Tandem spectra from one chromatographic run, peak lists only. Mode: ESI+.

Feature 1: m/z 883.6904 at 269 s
very strong (>60%): m/z 883.6838
medium (5-25%): m/z 806.3909,879.1969,879.4407,705.3404,808.4121,866.5814,709.3956,866.5500
weak (<5%): m/z 872.6978,618.3279,207.1062,711.8844,547.2903,807.3762,217.1161,811.4171,322.1423

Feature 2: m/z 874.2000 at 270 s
very strong (>60%): m/z 806.4001,217.1187,705.3524
strong (25-60%): m/z 547.2828,618.3197,874.1961,460.2513,804.7473,866.4368
medium (5-25%): m/z 743.3740,807.4015,781.0692,705.6788,136.0758,775.3853,805.0824,706.3502,373.2185

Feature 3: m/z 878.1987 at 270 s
very strong (>60%): m/z 806.3950,217.1180,705.3525
strong (25-60%): m/z 547.2844,618.3229,460.2517
medium (5-25%): m/z 807.4026,866.4391,878.1980,874.4487,136.0756,373.2179,874.1951,775.3874,810.0781,786.4012,706.3505,590.2888

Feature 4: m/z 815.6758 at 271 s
very strong (>60%): m/z 806.3966,217.1173
strong (25-60%): m/z 705.3497,809.8939,547.2886,618.3152
medium (5-25%): m/z 703.3785,800.8997,810.4062,658.3404,765.3749,726.7124,136.0752,590.2830,489.2407,373.2173,815.6653,727.0540

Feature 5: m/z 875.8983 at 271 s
very strong (>60%): m/z 217.1184,806.4024,807.3978
strong (25-60%): m/z 706.3502,808.4022,705.3512,547.2831,618.3252,707.3562,218.1210,136.0755,619.3190,548.2882
medium (5-25%): m/z 460.2497,806.0869,782.4031,871.2006,866.4358

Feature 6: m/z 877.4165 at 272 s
very strong (>60%): m/z 217.1214,877.4236,807.4001
strong (25-60%): m/z 804.7672,705.3367,618.3237,874.2092,781.3970,762.3577,748.4061,705.3704,304.1360,662.3441,661.3412,590.2883
medium (5-25%): m/z 875.6859,808.3770,808.4373

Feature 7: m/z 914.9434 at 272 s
very strong (>60%): m/z 217.1176,806.3979,547.2778
strong (25-60%): m/z 705.3517,618.3202,373.2195
medium (5-25%): m/z 136.0755,829.3906,706.3601,866.4363,807.4218,905.9623,572.2734,807.3755,835.4261,913.4272,489.2458,858.7596

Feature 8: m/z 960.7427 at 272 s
very strong (>60%): m/z 217.1194,806.4010,705.3509,926.9494
strong (25-60%): m/z 874.4558,547.2849,874.2050,919.4775,618.3199,937.4766,874.7057,927.4526,804.7544,460.2543,743.3769,805.0848
medium (5-25%): m/z 807.4067,373.2211

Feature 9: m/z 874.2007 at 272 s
very strong (>60%): m/z 806.4016,217.1191,705.3541
strong (25-60%): m/z 547.2844,618.3207
medium (5-25%): m/z 804.7487,460.2529,136.0770,874.1996,866.4361,743.3746,781.0696,775.3864,807.4029,706.3527,805.0826,373.2205,705.6805

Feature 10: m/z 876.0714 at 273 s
very strong (>60%): m/z 217.1187,806.4088,807.4045,808.4000
strong (25-60%): m/z 705.3484,706.3456,547.2803,707.3551,618.3210,548.2870,218.1216,619.3229,136.0756,809.4142,460.2513
medium (5-25%): m/z 806.0857,867.4383,806.7519

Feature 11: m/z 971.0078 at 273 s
very strong (>60%): m/z 884.1859,884.4390
strong (25-60%): m/z 884.6837,883.9368
medium (5-25%): m/z 881.1968,806.4002,217.1190,881.4496,880.1939,874.6965,874.4517,879.6935,547.2808,879.9417,880.9473,705.3566,880.4450,874.1976

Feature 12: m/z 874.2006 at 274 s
very strong (>60%): m/z 806.4009,217.1186,705.3531
strong (25-60%): m/z 547.2842,618.3199,804.7485,874.1978
medium (5-25%): m/z 460.2517,136.0764,781.0690,866.4359,743.3745,775.3862,807.4009,805.0824,706.3501,373.2198,706.0129

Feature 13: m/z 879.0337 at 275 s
very strong (>60%): m/z 217.1187,806.3990,705.3550
strong (25-60%): m/z 874.7012,547.2843,618.3198,807.3998,706.3466,805.0882,805.4203,460.2534
medium (5-25%): m/z 874.4498,874.9503,136.0758,866.4366,706.0118,373.2231,743.7100

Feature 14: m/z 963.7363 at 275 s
very strong (>60%): m/z 217.1183,874.4465,806.3940,874.1993,705.3541
strong (25-60%): m/z 926.9454,919.4937,547.2853,618.3174,804.7432,927.4452,874.7020,874.9525,937.4688,743.7087,743.3745
medium (5-25%): m/z 705.6738,866.4360

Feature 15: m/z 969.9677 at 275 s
very strong (>60%): m/z 880.1979,880.4463
strong (25-60%): m/z 880.6977
medium (5-25%): m/z 879.9459,217.1181,806.4111,883.9510,883.6920,875.6930,927.4446,874.1931,705.3665,547.2878,880.4924,875.4561,889.1589,874.9528,937.4828

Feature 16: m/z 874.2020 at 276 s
very strong (>60%): m/z 217.1183,806.3972,705.3502
strong (25-60%): m/z 618.3176,547.2812,874.1946,804.7486,460.2480,866.4368,807.3967,781.0640
medium (5-25%): m/z 743.3700,705.6735,775.3813,136.0757,805.0814,706.3481,373.2194

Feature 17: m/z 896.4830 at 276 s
very strong (>60%): m/z 896.4847
medium (5-25%): m/z 791.3965,765.3917,821.9404
weak (<5%): m/z 774.3936,775.4022,827.5019,809.4490,888.5040,830.9364,822.4340,476.2696,454.2318,605.3043,887.4932,806.3928,730.8748,245.1862

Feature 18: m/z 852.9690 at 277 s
very strong (>60%): m/z 852.9678
strong (25-60%): m/z 791.3923
medium (5-25%): m/z 778.4167,721.8748,787.4218,730.8777,801.4575,688.3768,605.3136,773.4253,476.2715,843.9603,778.9167,722.3741,245.1862,787.9227,731.3787,615.3365

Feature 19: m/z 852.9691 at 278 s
very strong (>60%): m/z 852.9686
strong (25-60%): m/z 791.3938
medium (5-25%): m/z 778.4179,721.8760,787.4219,730.8797,688.3788,801.4606,773.4291,605.3143,843.9592,476.2725,778.9196,722.3768,245.1859,787.9180,731.3788
weak (<5%): m/z 678.3596

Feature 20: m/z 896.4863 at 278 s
very strong (>60%): m/z 896.4866
medium (5-25%): m/z 821.9346,791.3892
weak (<5%): m/z 765.3906,774.3978,887.4806,809.4523,476.2694,605.3069,830.9404,822.4330,775.4085,888.4908,245.1833,827.5266,454.2303,807.9343,827.4849

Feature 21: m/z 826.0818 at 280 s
very strong (>60%): m/z 826.0828
medium (5-25%): m/z 258.1445,820.0819,820.4080,455.2409,426.2335,487.2500,820.7438,742.3868,675.3464,169.0957,740.8683,683.3608
weak (<5%): m/z 618.8267,554.3320,470.2284,775.3912,739.3521

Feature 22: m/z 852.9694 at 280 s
very strong (>60%): m/z 852.9724
medium (5-25%): m/z 791.3959,721.8793,778.4212,787.4218,801.4595
weak (<5%): m/z 688.3803,730.8797,605.3144,843.9708,476.2733,245.1855,722.3807,778.9266,787.9234,731.3811,844.4673,615.3378

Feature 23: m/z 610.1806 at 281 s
very strong (>60%): m/z 355.0689
strong (25-60%): m/z 610.1794,266.9976
medium (5-25%): m/z 281.0498,221.0836,400.9841,184.0721,415.0421,489.0562,73.0483,265.0263,147.0658
weak (<5%): m/z 592.3191,326.9641

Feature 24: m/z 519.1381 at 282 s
very strong (>60%): m/z 281.0517,466.2903
strong (25-60%): m/z 326.9648,466.2710,147.0673
medium (5-25%): m/z 341.0101,415.0328,265.0228,466.6917,465.2922,221.0870,503.1082,502.3017,501.2616,484.3172,341.2809,415.0610,207.0271

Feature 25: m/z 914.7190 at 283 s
very strong (>60%): m/z 544.2667
strong (25-60%): m/z 705.3723,217.1141
medium (5-25%): m/z 547.2889,618.3421,545.2639,914.7263,788.4464,417.2376,709.3526,706.3501,373.2122,523.2861,511.2584,806.3843,806.4405,177.1108,705.3126

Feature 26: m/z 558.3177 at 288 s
very strong (>60%): m/z 462.2678
strong (25-60%): m/z 480.2797,255.2105,337.2534
medium (5-25%): m/z 309.2599,498.2863,319.2419
weak (<5%): m/z 355.2610

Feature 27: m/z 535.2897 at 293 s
very strong (>60%): m/z 464.2683
medium (5-25%): m/z 482.2806,337.2544,500.2960,518.2937,339.2581,319.2445,321.2555,227.1432
weak (<5%): m/z 462.2710

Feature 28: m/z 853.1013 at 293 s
very strong (>60%): m/z 217.1187,460.2560,806.3946
strong (25-60%): m/z 819.9176,705.3542,807.3988,806.4299,589.7811,646.8198,702.8361,547.2944,618.3222,775.0675,706.3356,618.3410,738.3888,738.8730,385.1679

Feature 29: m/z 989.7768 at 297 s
very strong (>60%): m/z 187.1085,989.7747
strong (25-60%): m/z 301.1517
medium (5-25%): m/z 988.2042,985.7709,985.5221,714.3860,986.0206,326.1716,845.4184,935.0413,284.1260,976.4619,400.2170,935.5521,770.4622,986.2702,950.8477

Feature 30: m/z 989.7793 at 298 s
very strong (>60%): m/z 187.1086,989.7744
strong (25-60%): m/z 301.1516
medium (5-25%): m/z 985.7658,985.5190,988.2030,326.1700,714.3798,986.0208,976.4597,986.2673,845.4138,935.0536,890.2210,284.1242,770.4688,827.0082,188.1101

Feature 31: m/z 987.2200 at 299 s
very strong (>60%): m/z 985.2647,985.3741,985.4910,985.1535
strong (25-60%): m/z 985.5992,983.3801,985.7056,985.0434,927.3862
medium (5-25%): m/z 616.2457,472.7175,983.4913,520.2490,944.4182,258.1441,463.7155,926.4005,978.0923

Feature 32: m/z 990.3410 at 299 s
very strong (>60%): m/z 187.1087
strong (25-60%): m/z 301.1514,986.0188
medium (5-25%): m/z 988.5454,986.2698,714.3801,326.1710,985.7692,284.1245,188.1114,890.4722,935.5508,845.4159,267.0990,976.4551,951.1783,400.2203,528.2761

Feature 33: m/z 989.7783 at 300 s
very strong (>60%): m/z 187.1083,989.7728
strong (25-60%): m/z 301.1516
medium (5-25%): m/z 985.7695,985.5175,988.2068,714.3843,986.0206,326.1698,976.4593,845.4175,935.0485,284.1245,986.2697,400.2181,267.0981,878.5034,950.8455

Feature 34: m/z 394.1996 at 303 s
very strong (>60%): m/z 376.2163
strong (25-60%): m/z 358.2057
medium (5-25%): m/z 91.0567,304.2051,195.1140,137.0433,129.0755,128.0625,169.0990,115.0533,278.2505,332.1839,145.0668,145.1037,278.1193,147.0806,105.0696,123.0281

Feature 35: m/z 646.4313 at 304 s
very strong (>60%): m/z 646.4332
medium (5-25%): m/z 117.0554,161.0809,219.1257,263.1462,103.0403,133.0853
weak (<5%): m/z 423.2484,59.0536,335.1948,177.1123,423.9011,419.2379,419.2032,147.1054,365.2184,103.0835,628.3249

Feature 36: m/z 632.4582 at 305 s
very strong (>60%): m/z 632.4616
medium (5-25%): m/z 147.1026,184.0689,89.0627,467.3219,191.1245,572.4291,615.4117
weak (<5%): m/z 133.0857,570.3207,184.0774,59.0549,103.0753,249.1673,143.1021,409.2805,615.4495,104.1098

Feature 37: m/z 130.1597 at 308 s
very strong (>60%): m/z 88.1148,130.1624
strong (25-60%): m/z 77.0412
medium (5-25%): m/z 103.0593,84.0792,51.0234,91.0601,128.0493

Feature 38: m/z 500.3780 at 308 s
very strong (>60%): m/z 161.1187,500.3723
strong (25-60%): m/z 59.0510,277.2078,103.0754,219.1521,159.0968,250.1780
medium (5-25%): m/z 59.0583,89.0638,335.2364,126.0221,101.0596,133.0874,265.1996,117.0916,87.0477,73.0650

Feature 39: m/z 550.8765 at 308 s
very strong (>60%): m/z 147.1031,89.0588
strong (25-60%): m/z 239.1401
medium (5-25%): m/z 59.0520,117.0908,133.0844,73.0269,103.0764,177.1166

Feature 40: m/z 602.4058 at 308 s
very strong (>60%): m/z 566.3199
strong (25-60%): m/z 184.0735,584.3259
medium (5-25%): m/z 117.0564,104.1080,250.1798,548.3232,375.2167,476.2530,299.1367,59.0515,584.3051,219.1245,345.1454,375.1939,186.0764,584.3458,161.0832

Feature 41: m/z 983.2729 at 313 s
very strong (>60%): m/z 983.2684,616.2614
strong (25-60%): m/z 981.4876,981.3882,715.3332,981.6078,520.2575,981.2714,258.1457,520.7581,843.4046,463.7242,598.2451,454.7026,981.7089,927.4334
medium (5-25%): m/z 464.2256,926.4245

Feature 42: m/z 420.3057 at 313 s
very strong (>60%): m/z 171.1382
strong (25-60%): m/z 133.0852,191.1233,277.1943,133.0936,384.2189,87.0427,193.0495,103.0758
medium (5-25%): m/z 101.0629,164.1453,307.2121,129.0774,89.0625,133.0690,59.0545,81.0720,249.1684

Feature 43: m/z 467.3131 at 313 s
very strong (>60%): m/z 353.2460
strong (25-60%): m/z 371.2556,414.3005,389.2617,335.2331
medium (5-25%): m/z 243.1397,317.2273,271.1698,432.3259,245.1499,197.1328,339.2643,413.2943,413.2808,297.1818,235.1458,353.2842,209.1289

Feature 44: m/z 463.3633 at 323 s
very strong (>60%): m/z 88.1138
strong (25-60%): m/z 463.3643
medium (5-25%): m/z 376.2576

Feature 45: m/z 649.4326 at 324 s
very strong (>60%): m/z 376.2597,649.4360,274.1840
strong (25-60%): m/z 257.1566
medium (5-25%): m/z 137.1324,179.1423,161.1319,197.1535

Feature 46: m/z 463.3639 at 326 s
very strong (>60%): m/z 88.1138
strong (25-60%): m/z 463.3642
medium (5-25%): m/z 376.2597

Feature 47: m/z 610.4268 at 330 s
very strong (>60%): m/z 355.0703
strong (25-60%): m/z 267.0002,281.0518
medium (5-25%): m/z 221.0816,400.9777,147.0631,133.0855,415.0423,147.1019,326.9659,73.0480,341.0169
weak (<5%): m/z 207.0322

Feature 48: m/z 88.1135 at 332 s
very strong (>60%): m/z 70.0677,55.0565,56.0530
medium (5-25%): m/z 73.0526,53.0415,60.0438,54.0378
weak (<5%): m/z 67.9893

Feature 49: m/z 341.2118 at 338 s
very strong (>60%): m/z 323.1961,91.0553,131.0848,305.1935,169.1013,165.0667,179.0850,143.0848,117.0690,141.0725,181.1016,152.0599,167.0845
strong (25-60%): m/z 193.1014,129.0682,155.0867,79.0563,145.0647

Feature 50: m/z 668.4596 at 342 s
very strong (>60%): m/z 668.4590
medium (5-25%): m/z 249.1703,89.0619,133.0871,147.1078,177.1136,351.2191,103.0752,191.1239,205.1424,59.0522,430.0843,341.0068,103.0376,263.1933,161.1193,553.2559,521.2675

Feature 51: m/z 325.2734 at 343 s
very strong (>60%): m/z 169.0995,155.0855,121.1020,158.0997,129.0682
strong (25-60%): m/z 143.0865,265.1968,95.0879,128.0604,209.1383,131.0865,159.1165,183.1195,279.2122,165.0726,195.0210,81.0696,159.0988

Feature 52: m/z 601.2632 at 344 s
very strong (>60%): m/z 253.1334
strong (25-60%): m/z 254.1421,239.1195
medium (5-25%): m/z 601.2687,347.1207,238.1117,184.0742,255.1488,541.2451,225.1033,133.0853,299.1398,254.7683,583.3383
weak (<5%): m/z 541.2715,349.1474,565.3076,89.0609

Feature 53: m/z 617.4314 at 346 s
very strong (>60%): m/z 89.0620,133.0867,177.1152,147.1029
strong (25-60%): m/z 59.0522,191.1278,453.3040,235.1556,221.1360
medium (5-25%): m/z 599.3633,161.1142,355.1838,145.0869,557.1332,497.2556,117.0890,271.1840,264.1799

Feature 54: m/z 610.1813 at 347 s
very strong (>60%): m/z 355.0700,610.1831
strong (25-60%): m/z 267.0020,221.0849,281.0506
medium (5-25%): m/z 400.9847,276.2015,147.0639,73.0480,415.0342,259.1718,326.9680
weak (<5%): m/z 489.0620

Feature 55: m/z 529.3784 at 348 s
very strong (>60%): m/z 133.0828,205.1477,147.1009,89.0626,256.1702,199.1107,103.0403,529.3721
strong (25-60%): m/z 59.0514,177.1143,513.3657,219.1593,431.2783,103.0736,351.2225,87.0457,283.1632,483.1887

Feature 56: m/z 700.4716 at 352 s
very strong (>60%): m/z 700.4800
strong (25-60%): m/z 133.0857,350.2342,147.0985,335.2264
medium (5-25%): m/z 255.1672,321.2361,89.0631,323.2124,399.2118,191.1271,350.1760,413.2644,349.2555,59.0546,375.2234,350.2104,149.1003

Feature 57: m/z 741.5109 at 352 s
very strong (>60%): m/z 741.5140
medium (5-25%): m/z 133.0876,349.2344,147.1034,732.9929,381.2135,89.0617,191.1324,205.1428,331.2245
weak (<5%): m/z 101.0609,419.1412,733.5021,175.1415,143.1045,375.2207,365.1949,315.2381

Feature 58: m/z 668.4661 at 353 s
very strong (>60%): m/z 668.4621
medium (5-25%): m/z 133.0851,89.0610,147.1039,177.1152,191.1334,342.0199,659.9513,341.0268,103.0785,337.2075,239.1544,307.2222,662.4202,59.0535,249.1738,101.0673
weak (<5%): m/z 440.3143

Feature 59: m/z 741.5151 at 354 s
very strong (>60%): m/z 741.5154
medium (5-25%): m/z 349.2365,383.2212,133.0868,89.0616,177.1144,279.2348,191.1241,381.1966,337.2245,359.2213,281.0443,365.2054,205.1466,732.9992,147.0988,249.1886
weak (<5%): m/z 389.1982

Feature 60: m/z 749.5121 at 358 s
very strong (>60%): m/z 749.5032
strong (25-60%): m/z 389.1953,374.2773
medium (5-25%): m/z 431.2798,355.2599,375.2183,89.0603,133.0831,415.1736,373.2648,357.2622,381.2105,357.1648,357.2038,373.2815,427.3349,426.3170,191.1269

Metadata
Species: Homo sapiens
MS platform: Q-Tof Premier
Study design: Serum metabolomics of human samples analysed by LC-MS on a Q-Tof Premier.
Method: Q-Tof Premier
Material: serum
Project: serum metabolomics
Tags: serum, metabolomics
